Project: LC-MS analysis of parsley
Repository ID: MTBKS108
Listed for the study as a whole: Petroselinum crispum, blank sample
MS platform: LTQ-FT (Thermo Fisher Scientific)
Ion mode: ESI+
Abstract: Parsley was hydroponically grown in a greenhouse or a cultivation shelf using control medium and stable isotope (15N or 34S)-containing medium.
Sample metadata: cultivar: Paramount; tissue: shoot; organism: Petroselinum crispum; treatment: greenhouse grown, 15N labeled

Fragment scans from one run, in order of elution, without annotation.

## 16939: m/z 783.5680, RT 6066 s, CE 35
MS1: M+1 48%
tall: 521.3550,765.5250,503.4901
medium: 465.2695,539.1270,727.6771,507.3432,705.6025,747.5186,307.0746,621.7955,340.7615,651.5649,486.8837,278.8933,723.4581,667.2187,659.3625,481.5341
short: 766.4030,286.2038,746.7106

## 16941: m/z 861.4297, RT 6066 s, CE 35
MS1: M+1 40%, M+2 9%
tall: 262.9688,605.0865,843.6953,461.4085,761.1361,523.3386,565.8348
medium: 730.6264,460.2971,801.7100,825.3286,829.7449,514.9232,770.6589,331.2104,697.3962,677.5795,842.8737,467.4922,676.4695,262.0721,801.0957

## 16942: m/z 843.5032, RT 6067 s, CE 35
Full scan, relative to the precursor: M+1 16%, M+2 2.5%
tall: 265.1021,267.9247,250.9305,312.1824,825.2851,617.0969,280.0676,252.0068,266.9783,278.8609
medium: 323.0890,565.5428,266.0133,264.0812,641.6462,311.2264,263.1960,741.4683,562.1473,253.1469,297.2050,563.3366

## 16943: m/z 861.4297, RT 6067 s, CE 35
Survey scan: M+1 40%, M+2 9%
tall: 263.0555,583.3687,843.8063
medium: 791.5615,633.3484,844.4551,487.4830,774.4445,381.4039,802.0415,817.6912,703.8138,752.7687,834.9417,688.4357,407.4011,409.4861,788.4147,714.2385,427.4713,757.7820,529.5309

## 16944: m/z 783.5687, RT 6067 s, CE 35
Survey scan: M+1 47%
tall: 765.3183,503.5013,501.1944,741.8232,521.3972,532.5700
medium: 751.5096,747.6641,725.5091,709.6624,595.2105,502.4625,509.4240,529.5264,517.6518,277.2315,717.4561,399.0195,697.5240,563.4673,452.7126,365.2258

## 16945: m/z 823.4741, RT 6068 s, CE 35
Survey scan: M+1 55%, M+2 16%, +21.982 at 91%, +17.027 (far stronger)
tall: 659.5839
medium: 805.6039,763.3052
short: 619.0870,566.8242,779.0546,657.2766,625.5478,683.2957,591.8627,539.4017,391.4786,419.3991,781.3366,530.5106,724.0160,575.1315,271.0713,633.3879,688.9714,758.9717,804.9107

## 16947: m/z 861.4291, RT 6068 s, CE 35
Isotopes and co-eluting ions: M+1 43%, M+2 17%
tall: 491.4719,562.8204,621.5671,617.5522,334.9422,718.4775,540.9901,531.2366,752.1477,842.9237,693.4416,687.8785,699.4046
medium: 762.8149,679.1141,391.0331,671.3555,677.4995,719.7353,567.6978,263.1160

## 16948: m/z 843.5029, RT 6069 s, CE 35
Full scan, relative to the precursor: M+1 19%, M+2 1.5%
tall: 265.0689,279.0668,262.9382,251.1400
medium: 253.1457,825.4293,266.1018,252.0997,353.0903,414.0784,267.9088,617.4022,654.2757,501.4299,308.3567,564.7907,338.7469,267.0388,281.2235,311.2322,615.6132,323.0077

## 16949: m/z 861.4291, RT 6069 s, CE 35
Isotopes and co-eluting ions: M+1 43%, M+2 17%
tall: 801.3149,263.0570,731.4077,815.3421,825.6255
medium: 517.3233,451.4810,742.7808,652.8591,719.2662,730.4360,245.2496,761.5270,366.2950,582.3137,603.5206,713.6065,605.3138,675.5375,743.6716,264.1193,311.3726

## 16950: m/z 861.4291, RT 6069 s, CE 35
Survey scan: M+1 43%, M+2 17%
tall: 845.8519,844.7934,773.0721,559.7109,788.9434,263.2173,587.3311,723.2341
medium: 651.7191,561.7570,549.5336,829.9900,491.3176,743.6603,685.4470,584.2851,802.9263,808.2385,650.5268,476.2705,429.2431,745.5999

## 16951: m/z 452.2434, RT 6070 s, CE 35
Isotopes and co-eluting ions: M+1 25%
tall: 434.3849,437.6935,435.2278,256.0916,341.9183,242.1580,375.4037,149.0330,202.1742,335.3145
medium: 406.3333,380.2802,408.1320,211.7692,272.2570,310.1678,235.2984,389.2571,443.8451,433.4590,294.3435,344.3629

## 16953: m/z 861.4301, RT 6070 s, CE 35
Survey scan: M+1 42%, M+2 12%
tall: 843.2448,604.8017,812.9490,591.4399,534.3804,262.9942,791.2154,788.0057,844.4944,659.3985,717.8511,697.6011,829.6230,562.1369,458.5002,818.6298,475.4518
medium: 732.3514,861.4330,760.6796,827.4431,557.8784

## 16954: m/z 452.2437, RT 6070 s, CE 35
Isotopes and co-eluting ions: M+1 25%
tall: 434.5155
medium: 406.1608,367.7206,423.4601,396.1746,437.3858,301.1824,391.4690,438.3424,364.3755,222.2829,433.2847,339.3312,420.2412,416.3902,281.8027,194.1344,228.9693,279.1514,355.1290,415.3702,425.5000

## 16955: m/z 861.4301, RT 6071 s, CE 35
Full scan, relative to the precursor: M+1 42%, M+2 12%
tall: 519.4316,524.4562,601.4979,805.6860,789.1063,675.4483,263.1578,761.5641,550.1567,819.7284,802.3718,655.6915,617.4226,494.1226,844.7934,695.2509,630.6824,747.9545,681.6705,660.9951,409.2289,302.7054

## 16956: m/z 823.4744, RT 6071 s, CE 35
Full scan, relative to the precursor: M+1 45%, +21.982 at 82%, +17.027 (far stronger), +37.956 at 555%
tall: 659.5223,765.5461,805.5178
medium: 763.5046,791.4185,691.3111,563.8502,373.2658,548.8438,535.4285,417.1890,677.6597,565.7780,447.3763,674.0200,269.1742,709.7572,567.4039,603.4780,538.4332,669.4862,745.5707

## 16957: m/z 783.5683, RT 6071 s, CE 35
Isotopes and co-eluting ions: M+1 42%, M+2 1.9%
tall: 765.6511,521.5448,503.2989
medium: 747.3227,642.4169,690.6357,369.4349,694.7404,483.4030,725.5435,374.6719,764.7047,629.5722,633.2637,695.6551,766.3065,593.5561,723.1387,571.4677,433.1498,569.1309,462.5208

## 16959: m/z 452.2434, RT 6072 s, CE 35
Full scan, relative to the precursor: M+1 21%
tall: 434.2769
medium: 310.2913,364.2463,376.3515,392.3550,242.2697,350.2130,252.2747,282.2684,303.1092,425.6813,437.3493,394.3543,322.2706,379.2510,196.8820,421.4990,420.7072,196.0372,367.1790,396.8937,396.2885

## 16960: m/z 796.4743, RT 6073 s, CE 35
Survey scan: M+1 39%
tall: 263.0377,251.0833,278.8814,367.0106,323.1227,235.0260,309.1434
medium: 450.8730,264.9757,233.0571,411.2411,295.0616,350.8864,777.5031,307.1244,407.2688,751.3748,321.0516,221.1793
short: 558.3245,420.6744,752.5089

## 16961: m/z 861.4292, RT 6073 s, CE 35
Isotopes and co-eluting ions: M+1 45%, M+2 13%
tall: 845.6220,844.6509
medium: 803.4351,263.1091,731.8939,606.2490,498.4969,719.2438,506.3391,607.4584,507.2103,565.5214,644.6238,778.4022,577.4741,774.3863,825.7117,433.4458,523.2989,467.3937,819.5544,734.6923

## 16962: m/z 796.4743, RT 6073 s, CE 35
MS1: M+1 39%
tall: 279.0624,252.1013,266.0468,323.0417,307.1213,250.9149,518.4014,263.0770,737.3123
medium: 234.1659,234.9942,779.5483,579.1143,498.9236,646.9251,307.9658,597.6821,443.2638,235.8033,280.0869,577.5865,541.9288

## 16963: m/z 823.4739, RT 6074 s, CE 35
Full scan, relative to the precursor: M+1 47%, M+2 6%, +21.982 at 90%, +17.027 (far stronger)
tall: 805.4929,763.2258,659.4653,765.4972
medium: 415.3791,735.8128,621.5666,505.2433,453.2406,661.4382,405.4419,663.4095,637.3206,535.1085,723.6034,297.3702,347.2022,368.8423,749.6878,551.4289,311.3409,395.1312

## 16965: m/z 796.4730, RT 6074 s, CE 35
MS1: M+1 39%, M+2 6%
tall: 251.0385,263.1679,279.0494,306.8481
medium: 234.9955,308.9362,265.0558,322.9908,366.7819,688.6281,232.9657,305.0327,411.0582,350.8440,277.1714,451.0082,450.3665
short: 777.7898,321.1830,454.8273,221.2471,517.1871

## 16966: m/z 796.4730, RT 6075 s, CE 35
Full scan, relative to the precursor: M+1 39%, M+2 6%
tall: 263.0286,251.0260,278.9648,234.9202
medium: 366.8285,323.0790,264.9373,309.1473,294.9022,251.9926,411.0051,307.0974,350.9509,264.0531,394.4761,688.6066,517.0990
short: 235.7383,324.0521,310.0830,262.3128,498.9651

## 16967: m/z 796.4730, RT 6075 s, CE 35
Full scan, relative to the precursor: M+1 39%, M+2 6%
tall: 263.0679,265.0749,234.9904,267.0084,252.0132,264.0868,253.1091,250.9911,366.8058,324.9010
medium: 309.1649,266.0518,278.9602,339.8680,222.0593,296.9464,295.0360,411.9766,633.5839,498.5832,543.3633,411.2654

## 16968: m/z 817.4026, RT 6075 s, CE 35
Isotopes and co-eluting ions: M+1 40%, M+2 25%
tall: 798.5833,591.3409,729.4260,773.3670,497.4401,799.9046,527.7736,370.7492,661.1771,799.2960,781.6070,717.4136,546.3691,756.8610,508.1434,441.3572,653.6522
medium: 771.1266,469.1906,674.3184,748.5718,422.3347

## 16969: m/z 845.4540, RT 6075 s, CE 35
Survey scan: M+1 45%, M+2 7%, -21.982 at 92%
tall: 583.2609,826.6772

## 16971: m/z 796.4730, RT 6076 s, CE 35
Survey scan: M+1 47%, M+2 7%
tall: 263.0813,251.1018,264.9069
medium: 278.9350,235.1445,323.0807,306.9069,309.1873,366.8033,411.1032,294.9160,277.1321,350.9810,541.1326,233.0588
short: 450.7617,499.1556,689.1215,305.2019,778.4528,454.9601,368.9920

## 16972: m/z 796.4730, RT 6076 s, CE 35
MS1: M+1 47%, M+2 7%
tall: 263.0344,251.0273,278.9916,235.0293,366.9602
medium: 350.9667,410.9716,309.1154,322.9376,264.0797,306.9685,265.0870,294.8636,454.9426,688.6574,394.8691
short: 412.6894,221.0904,251.9852,237.2093,324.2560,353.0752

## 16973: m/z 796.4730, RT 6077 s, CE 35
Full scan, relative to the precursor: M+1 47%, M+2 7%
tall: 251.0468,278.9142,234.7732,262.9879,265.1774,252.1796,264.2235,310.0380,307.0847
medium: 253.0783,309.0651,367.0832,297.0512,322.8657,279.8535,352.9486,456.2012,266.1199,367.9780,350.9464,500.0777,339.9739

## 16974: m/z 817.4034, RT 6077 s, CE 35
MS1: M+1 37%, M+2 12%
tall: 799.7044,701.4227,591.3282,770.8580,781.1467,761.8786,643.2756,757.5566,661.3576,537.7574,595.4045,660.6222,479.4916,361.4209,774.2427,787.2764
medium: 665.2674,574.8204,441.9922,759.5750,713.7035,657.4894

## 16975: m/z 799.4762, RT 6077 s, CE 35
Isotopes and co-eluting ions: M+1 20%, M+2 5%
tall: 263.0505,519.1174,235.2024,521.4279,253.0625,279.0440,223.0032,264.1011,781.5117,264.9987
medium: 307.9964,236.1144,411.3270,367.0638,250.9453,266.7937,753.6534,491.3567,767.0855,237.1060,501.5431,311.0684

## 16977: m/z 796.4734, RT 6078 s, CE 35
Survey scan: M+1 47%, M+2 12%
tall: 263.0652,250.9548,264.9763,278.8251,234.8782,264.1078,251.9476,309.0191
medium: 323.0760,253.0190,236.9868,235.9523,411.3391,350.9573,296.0522,690.1681,367.1131,368.2081,267.0653,322.2582,266.2517,352.0995

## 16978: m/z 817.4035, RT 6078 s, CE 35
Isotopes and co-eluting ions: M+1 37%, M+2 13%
tall: 799.0800,591.1379,799.9088,652.8576,784.6268,729.8363
medium: 654.5403,537.5027,491.4608,531.1613,615.8474,609.4914,687.4094,757.7336,501.1035,651.3828,327.1828,743.2915,541.3386,773.6097,591.8990,755.6888

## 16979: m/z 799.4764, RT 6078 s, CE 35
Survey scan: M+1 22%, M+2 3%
tall: 253.0484,265.1035,263.2718,278.7929,251.0891,236.0437,252.0354,266.1213,254.0546,781.4980,295.0964,308.7701,310.7554,411.1399,521.1964,280.9491
medium: 266.9737,307.1401,311.9167,325.0518,234.8899,237.0951

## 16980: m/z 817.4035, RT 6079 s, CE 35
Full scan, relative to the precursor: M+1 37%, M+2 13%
tall: 799.6465,781.7256
medium: 786.1136,684.3701,453.5502,438.8536,759.6790,618.6356,729.9973,489.5720,454.1763,503.3126,393.2685,757.7405,525.1014,616.4238,738.2349,517.7591,523.5886,445.4473,573.2375,457.3779

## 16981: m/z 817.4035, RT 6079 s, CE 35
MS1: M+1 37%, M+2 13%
tall: 801.6628,609.0988,759.2111,479.3832,800.6698
medium: 636.9078,592.4412,686.3616,407.1072,760.4356,565.1442,539.0712,761.3588,744.2972,700.5032,769.4756,467.3977,509.1375,770.5164,375.1960,537.7348,511.3449

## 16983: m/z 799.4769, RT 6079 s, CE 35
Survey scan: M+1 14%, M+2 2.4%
tall: 265.0790,253.0051,781.4186,252.0627,264.0833,235.0515,266.1134,251.0868,278.9794,263.2798,309.1216
medium: 279.8730,236.0623,519.4594,297.8134,254.0697,266.9930,521.2155,353.2444,223.9915,291.1574,296.0832

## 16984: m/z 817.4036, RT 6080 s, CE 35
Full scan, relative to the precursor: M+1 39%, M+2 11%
tall: 572.1863,509.6099,531.6277,757.2720,519.2773,627.5743,670.4333,789.9918,407.2234,573.7463,687.8085,591.4285,800.6124,548.3913,772.9343,317.3186,788.5366
medium: 451.3517,801.5483,534.3898,539.1844,642.4045

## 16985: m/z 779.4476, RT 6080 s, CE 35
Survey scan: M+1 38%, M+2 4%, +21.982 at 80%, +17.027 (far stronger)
tall: 615.5351,667.4289,761.5602
medium: 590.3224,729.4705,449.5131,425.3093,476.7590,502.1336,581.4865,649.5095,606.5543,705.2423,601.3647
short: 511.0012,699.5787,748.2542,749.5978

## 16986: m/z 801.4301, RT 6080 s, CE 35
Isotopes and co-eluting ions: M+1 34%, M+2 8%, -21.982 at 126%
tall: 539.5402

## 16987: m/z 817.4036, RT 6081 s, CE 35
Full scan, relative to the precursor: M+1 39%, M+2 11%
tall: 801.3500,638.3645,705.4615,488.2554
medium: 551.1629,758.6027,782.2227,731.3021,500.3466,647.2901,788.8090,701.5945,738.9747,547.2571,583.4512,702.6049,536.5113,391.1544,715.3947,660.4055,589.5323,605.5526

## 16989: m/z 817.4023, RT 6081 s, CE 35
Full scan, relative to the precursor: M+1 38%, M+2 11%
tall: 599.5502,595.4638,591.5082,672.7719,757.5391,565.2518,727.7105,629.1936,799.6907,643.1090,759.8132,509.0679,730.8142
medium: 729.8719,684.6451,718.9082,645.5781,744.7575,401.4824,381.2383,428.9000,800.7603

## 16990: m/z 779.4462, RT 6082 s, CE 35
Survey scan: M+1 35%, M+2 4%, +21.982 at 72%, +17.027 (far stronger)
tall: 615.5716,667.4607,549.3954
medium: 721.2689,747.2962,724.7720,599.6042,711.5857,752.8654,723.3351,382.4254,735.2153,562.8166,635.7679,638.3383,561.9266,761.3410,704.6309,762.3108,491.1160,531.3679,716.7882

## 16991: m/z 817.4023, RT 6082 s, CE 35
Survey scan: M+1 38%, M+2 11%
tall: 410.2085,520.8929,800.4777,772.6774,730.9980,765.5961,589.1509,608.7841,646.6633,759.0468,531.4913,749.4981,801.6409,514.8762,741.5722
medium: 535.6347,592.0844,598.4544,704.4428,553.3608,658.3595,470.2621

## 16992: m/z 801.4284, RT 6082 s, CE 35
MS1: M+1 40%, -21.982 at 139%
tall: 539.5075,782.5185

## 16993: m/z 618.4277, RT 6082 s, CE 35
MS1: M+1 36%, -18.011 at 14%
tall: 599.9241,198.1189,600.7543
medium: 591.1815,559.6616,450.4467,337.2722,343.0479,250.2539,532.0198

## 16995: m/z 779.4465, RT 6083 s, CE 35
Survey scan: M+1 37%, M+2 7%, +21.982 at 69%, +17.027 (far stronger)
tall: 667.5716,615.4345,717.3641,630.6512
medium: 506.9979,735.5670,461.4186,388.2380,761.6804,298.3330,530.9626,398.9085,565.1494,750.8032,598.4393,732.2494,317.2215,702.5211,729.6763,512.8246
short: 553.1917,605.4482

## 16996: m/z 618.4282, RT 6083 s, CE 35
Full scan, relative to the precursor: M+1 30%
tall: 448.4854,566.3510,528.5156,372.0329,590.4120,600.6105
medium: 267.1814

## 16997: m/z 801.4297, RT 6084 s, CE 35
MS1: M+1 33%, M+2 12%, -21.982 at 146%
tall: 782.5108,539.4845
medium: 492.3792,491.3111

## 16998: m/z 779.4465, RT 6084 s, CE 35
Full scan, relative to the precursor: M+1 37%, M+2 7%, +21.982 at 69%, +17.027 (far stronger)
tall: 761.6514,668.5003,762.5175,259.0606,763.4879,532.6269,616.7337,388.1823,578.8108,665.5407,660.6596,510.4086,533.5354,528.6522
medium: 405.1534,280.9127,441.7234,513.6641,223.1263,549.5695,747.9813,420.2096

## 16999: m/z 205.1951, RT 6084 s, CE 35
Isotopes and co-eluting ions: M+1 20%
tall: 149.1034,135.0553,108.9884
medium: 94.9137,121.0516,163.1648,123.0173
short: 107.0479,80.9996,93.0486,177.1120,96.9711,110.9943,137.0927

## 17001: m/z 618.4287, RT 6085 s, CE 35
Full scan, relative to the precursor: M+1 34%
tall: 600.4503
medium: 352.2739,560.7341,213.2412,327.1996,505.8350,378.8521,194.8918,559.4218,419.3676,543.3691,598.8609
short: 224.0903,253.2509,500.4112,577.2930,582.6646,525.1196,437.3536

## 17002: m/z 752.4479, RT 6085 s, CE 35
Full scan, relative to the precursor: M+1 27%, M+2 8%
tall: 251.0141,263.0601,221.0037,219.0394,234.9966,278.9942,277.0662,264.9807
medium: 367.1105,323.0120,406.8203,309.0427,410.9963,450.9523,294.7188,554.6428,348.9408,339.0356,455.0392,306.7341,450.3152
short: 304.9211

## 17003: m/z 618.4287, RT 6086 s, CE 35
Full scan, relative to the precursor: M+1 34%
tall: 601.4072,531.4691
medium: 251.1613,603.1190,527.2921,583.6157,341.1664,449.2834,256.2275,261.7247,559.2597,467.4943,563.5158,573.2745,398.4051,289.0483,425.2286,519.8469,589.8508
short: 397.4225,238.0219,285.7510

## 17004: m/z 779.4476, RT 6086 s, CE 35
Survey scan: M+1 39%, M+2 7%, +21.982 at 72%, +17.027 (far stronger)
tall: 735.8563,734.6990,760.8076,762.8553
medium: 623.6157,491.2589,736.7944,482.2605,629.5120,338.2189,692.5927,720.2948,667.9516,725.6202,667.1457,393.3903,744.0207,751.8170,731.9957,266.9746,353.1238,652.8196

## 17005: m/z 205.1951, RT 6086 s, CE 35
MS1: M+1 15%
tall: 149.0612,135.1238,109.0538
medium: 121.0923,94.9647,163.0399,123.0924,80.9462
short: 107.0564,111.0519,177.1088,92.9538,97.0462,67.0069,83.0328,68.9019

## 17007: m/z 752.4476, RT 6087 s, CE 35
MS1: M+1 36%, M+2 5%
tall: 262.9670,251.0679,234.9523,221.0758,218.9764,367.0891,278.9471
medium: 308.9487,307.0192,264.9750,322.9138,406.9222,277.1844,644.9188,411.1066,350.9618
short: 394.6646,295.2739,261.0239,734.8183,364.9800,473.3311

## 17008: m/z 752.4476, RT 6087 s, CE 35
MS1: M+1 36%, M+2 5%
tall: 251.0392,263.0182,234.8908,278.9276,367.0040,221.0397,219.0682
medium: 265.0026,306.8781,323.1200,264.2196,294.8027,309.0599,350.8577,411.0464,252.0397,645.0441,339.0765,237.1202
short: 382.7095,394.9891,412.2595

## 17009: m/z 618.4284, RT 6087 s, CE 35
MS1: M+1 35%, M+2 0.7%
tall: 601.4988,600.6085
medium: 573.5918,534.2060,437.2637,523.3577,527.6030,318.7979,518.3251,449.2858
short: 463.6622,475.4603,524.5683,205.1893,580.4654,533.0709,519.3538,415.0740,385.2283

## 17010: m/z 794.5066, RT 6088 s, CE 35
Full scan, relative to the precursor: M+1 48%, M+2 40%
tall: 732.7459,594.5082,703.2458,326.3277,748.8884
medium: 329.9693,719.6247,775.5493,738.6755
